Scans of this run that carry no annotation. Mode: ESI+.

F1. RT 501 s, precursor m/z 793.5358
184.073/100
185.076/13
326.904/12
632.433/12
305.921/11
227.192/11
402.219/10
324.064/10
331.196/10
234.122/10

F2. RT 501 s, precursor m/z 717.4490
184.074/100
714.516/44
158.959/36
226.957/27
392.212/26
295.103/25
370.716/25
417.241/22
185.077/22
616.433/21

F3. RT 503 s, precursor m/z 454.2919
452.354/100
435.332/62
123.099/60
293.055/59
452.409/56
241.123/54
359.242/54
176.075/51
235.125/51
251.060/51

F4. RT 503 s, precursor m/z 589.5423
306.275/100
307.278/33
587.230/16
587.375/9
485.288/9
305.260/8
384.857/7
410.391/7
319.228/7
543.389/7

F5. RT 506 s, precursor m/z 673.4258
671.364/100
336.919/69
671.458/68
226.949/65
290.163/63
369.896/61
545.319/61
311.151/57
109.101/56
451.330/56

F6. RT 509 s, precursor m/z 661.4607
381.299/100
659.440/59
306.248/58
307.147/46
305.242/46
301.150/45
357.011/45
547.378/44
272.969/43
333.132/43

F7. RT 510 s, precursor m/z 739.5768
381.297/100
553.484/41
184.070/35
554.488/17
243.944/14
453.171/12
262.914/12
650.460/11
737.537/11
430.933/11

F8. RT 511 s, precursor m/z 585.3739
467.373/100
489.352/91
367.299/57
178.133/51
90.976/47
226.947/47
490.362/47
127.083/45
517.802/45
429.312/42

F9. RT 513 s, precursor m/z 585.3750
489.347/100
490.354/96
158.959/86
127.074/74
152.070/52
337.240/50
262.147/49
308.706/48
382.297/48
546.329/48

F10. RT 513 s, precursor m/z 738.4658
553.482/100
269.209/41
554.487/26
341.309/14
213.186/13
195.178/11
555.486/8
209.127/7
300.215/7
557.137/7

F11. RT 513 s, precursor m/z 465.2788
357.240/100
358.244/71
399.354/45
149.059/40
139.078/37
177.086/37
233.225/37
315.237/37
205.106/36
390.308/35

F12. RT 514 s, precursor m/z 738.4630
553.482/100
554.483/46
269.206/16
184.074/10
213.182/9
300.215/9
555.490/8
555.482/8
499.765/7
125.096/7

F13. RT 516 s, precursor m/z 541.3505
200.953/100
497.361/49
163.073/48
184.078/46
270.968/44
266.905/43
185.079/38
184.127/37
193.091/37
463.336/37

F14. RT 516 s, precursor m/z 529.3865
527.373/100
128.952/81
327.923/66
473.297/59
105.028/57
460.282/54
337.203/52
239.953/48
474.471/48
263.059/47

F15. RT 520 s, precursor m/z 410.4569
159.154/100
105.090/75
280.182/57
194.146/55
103.077/50
189.203/50
213.211/50
237.213/48
142.112/47
274.191/47

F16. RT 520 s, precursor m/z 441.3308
197.128/100
324.324/95
367.881/78
243.188/76
159.152/74
171.151/74
372.246/74
184.111/72
253.257/71
379.411/71

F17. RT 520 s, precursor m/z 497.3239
158.997/100
240.153/41
341.242/41
184.118/40
206.157/37
416.335/37
226.997/34
189.099/33
440.440/33
265.209/31

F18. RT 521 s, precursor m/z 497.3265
159.030/100
227.050/97
441.519/30
163.192/29
184.151/25
198.209/25
91.017/24
109.073/24
151.160/24
369.390/22

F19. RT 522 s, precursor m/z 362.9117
159.030/100
227.048/90
149.086/62
361.391/52
147.185/34
252.207/32
277.295/29
150.092/28
105.008/26
155.148/26

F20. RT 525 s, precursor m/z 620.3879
226.954/100
276.158/63
618.377/57
421.257/50
587.191/44
175.153/42
453.335/41
298.166/40
617.343/39
599.874/37

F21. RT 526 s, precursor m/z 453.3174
268.037/100
346.379/97
336.275/95
129.072/92
202.073/86
302.205/86
422.309/80
451.307/80
437.327/77
385.177/73

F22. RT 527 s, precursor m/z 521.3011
453.331/100
519.347/31
483.387/21
454.338/20
265.145/16
308.206/16
291.171/16
201.084/15
466.343/15
405.210/15

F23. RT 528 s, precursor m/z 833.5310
184.073/100
186.076/60
627.440/44
394.307/43
401.257/34
185.084/33
375.219/32
626.412/32
242.918/32
200.962/31

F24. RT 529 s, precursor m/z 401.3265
383.328/100
173.131/91
175.111/86
161.094/85
95.086/79
159.114/79
121.101/79
171.117/77
109.100/74
275.239/74

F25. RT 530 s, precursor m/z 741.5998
382.308/100
383.308/48
384.316/17
200.953/12
184.073/9
294.157/5
399.311/5
241.179/5
226.947/5
553.482/5

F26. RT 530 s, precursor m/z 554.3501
349.189/100
166.089/95
540.257/94
283.091/77
537.443/75
200.954/71
144.074/68
551.409/68
552.650/68
188.107/65

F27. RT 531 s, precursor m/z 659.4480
516.477/100
534.487/97
634.466/66
320.877/64
393.227/62
110.034/58
554.360/58
554.875/56
119.085/55
127.074/55

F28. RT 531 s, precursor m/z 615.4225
226.946/100
197.114/76
306.207/65
578.759/63
612.414/56
418.279/55
448.317/55
309.129/54
559.371/54
366.913/53

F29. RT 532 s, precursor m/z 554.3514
294.936/100
358.273/99
493.353/80
153.093/77
151.100/76
294.178/76
216.922/70
95.087/66
246.946/66
137.056/64

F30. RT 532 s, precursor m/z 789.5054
184.072/100
158.965/23
446.909/23
183.900/20
241.071/19
379.920/18
312.125/17
787.425/16
359.257/16
378.917/16

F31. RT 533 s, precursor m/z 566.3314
532.861/100
226.950/99
532.362/77
158.964/41
533.362/33
112.955/17
369.273/16
130.048/15
256.265/15
200.955/14

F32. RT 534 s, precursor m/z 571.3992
306.263/100
228.957/97
319.178/96
288.224/94
158.967/91
150.133/87
301.203/84
226.955/82
227.955/82
145.101/81

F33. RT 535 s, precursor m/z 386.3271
105.070/100
122.097/34
103.055/23
106.074/15
93.068/10
156.089/9
121.102/9
114.093/9
348.334/8
105.026/8

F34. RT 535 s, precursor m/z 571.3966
191.069/100
191.182/96
532.366/89
258.134/84
228.959/83
226.951/80
252.898/77
429.270/77
310.930/76
408.313/76

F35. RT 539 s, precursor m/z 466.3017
329.240/100
226.952/30
425.336/26
360.336/24
90.972/24
427.326/21
464.797/21
422.227/20
308.192/19
405.287/19

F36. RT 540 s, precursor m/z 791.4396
184.074/100
185.075/23
226.954/18
731.498/14
247.183/12
517.289/11
756.553/11
419.773/11
487.306/11
378.144/10

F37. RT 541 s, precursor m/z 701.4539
226.951/100
430.920/24
399.177/24
414.320/21
686.477/20
362.924/19
349.160/19
173.091/18
586.421/18
258.276/18

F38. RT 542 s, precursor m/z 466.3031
425.337/100
427.301/91
265.178/86
329.248/86
329.117/85
423.332/82
226.949/76
448.337/73
133.100/70
265.963/70

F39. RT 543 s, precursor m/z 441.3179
438.500/100
439.509/68
119.046/13
107.081/13
161.131/12
355.269/11
173.132/10
439.332/10
151.114/10
167.105/10

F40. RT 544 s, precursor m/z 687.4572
684.566/100
685.440/94
278.166/71
145.050/69
317.214/61
504.353/61
169.995/60
200.954/60
149.054/58
411.124/56

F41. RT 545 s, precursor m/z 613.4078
599.495/100
177.162/91
200.950/91
489.387/91
611.429/91
273.099/85
363.305/85
356.212/83
315.188/82
517.349/82

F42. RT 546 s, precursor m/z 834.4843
617.476/100
649.505/64
277.174/55
618.483/55
650.505/51
184.073/50
619.486/25
430.910/20
617.557/19
771.478/19

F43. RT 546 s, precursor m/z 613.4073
149.093/100
173.020/90
256.051/88
226.943/82
121.098/78
425.374/77
596.488/77
394.906/74
333.254/71
522.322/70

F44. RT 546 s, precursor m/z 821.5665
184.071/100
687.483/56
226.950/31
688.482/30
185.077/26
804.576/26
818.601/20
104.106/18
763.539/18
601.363/17

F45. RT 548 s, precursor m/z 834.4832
617.474/100
277.180/58
649.501/50
618.476/34
184.073/27
650.503/22
802.487/21
526.316/18
619.476/18
226.953/15

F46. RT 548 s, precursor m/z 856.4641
671.476/100
226.950/63
672.464/57
362.930/49
378.902/43
770.456/41
227.954/38
854.604/38
687.455/33
582.911/32

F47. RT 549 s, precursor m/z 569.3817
158.964/100
226.950/80
227.953/48
352.285/30
354.323/30
515.442/29
345.249/28
176.106/27
90.977/27
101.988/27

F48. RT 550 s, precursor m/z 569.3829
226.951/100
158.966/39
227.948/34
200.954/25
315.349/25
525.336/25
229.157/22
393.296/21
511.394/21
484.243/20

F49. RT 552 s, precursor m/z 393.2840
149.023/100
281.171/23
150.025/20
121.028/5
282.179/5
149.050/5
151.109/4
195.115/4
109.103/4

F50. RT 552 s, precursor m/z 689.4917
226.949/100
687.478/55
336.930/53
216.928/52
393.305/45
382.273/41
646.477/41
310.909/40
352.902/39
235.205/38

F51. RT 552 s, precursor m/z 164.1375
135.104/100
134.096/69
148.109/45
121.089/38
147.090/25
149.119/22
115.054/20
136.101/18
131.069/17
126.966/16

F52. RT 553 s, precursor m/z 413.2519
301.141/100
189.014/51
150.128/18
171.005/16
190.019/13
302.142/11
242.162/10
411.242/10
109.104/10
131.085/10

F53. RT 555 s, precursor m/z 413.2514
301.139/100
171.007/38
302.144/27
150.124/25
153.125/22
189.016/22
118.047/22
269.137/20
147.117/17
303.147/17

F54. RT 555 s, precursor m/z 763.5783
393.298/100
184.073/32
394.301/21
226.956/15
421.893/8
395.305/6
384.218/6
377.704/5
393.231/5
374.300/5

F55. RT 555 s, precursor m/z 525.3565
455.350/100
522.577/59
456.363/57
393.301/53
155.010/44
158.968/44
200.943/44
492.320/44
252.875/43
253.887/43

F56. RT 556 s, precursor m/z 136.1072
121.089/100
120.080/72
106.066/31
134.097/18
93.072/13
105.057/11
115.067/10
118.058/10
94.067/9
122.086/9

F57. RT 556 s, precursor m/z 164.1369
135.103/100
134.097/56
148.113/27
120.082/12
106.063/10
132.083/10
150.123/10
146.099/9
107.086/9
149.119/9

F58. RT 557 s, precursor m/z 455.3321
437.519/100
242.286/97
453.525/95
203.096/85
238.168/83
243.288/82
287.127/78
413.251/75
337.185/73
413.303/70

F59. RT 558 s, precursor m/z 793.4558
184.072/100
790.585/15
732.504/14
226.948/13
570.881/9
393.297/9
519.297/8
772.622/8
438.239/7
185.076/7

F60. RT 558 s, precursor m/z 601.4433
467.342/100
226.950/77
90.976/68
158.958/65
557.428/63
583.426/62
285.262/60
599.831/60
123.079/56
211.057/56

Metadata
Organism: Acropora yongei
Acquired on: maXis
Preparation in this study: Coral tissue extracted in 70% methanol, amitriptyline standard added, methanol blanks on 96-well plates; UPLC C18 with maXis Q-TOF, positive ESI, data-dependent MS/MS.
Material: coral tissue extract
Extract: 70% methanol
Method: C18 UPLC, positive ESI, maXis Q-TOF
Data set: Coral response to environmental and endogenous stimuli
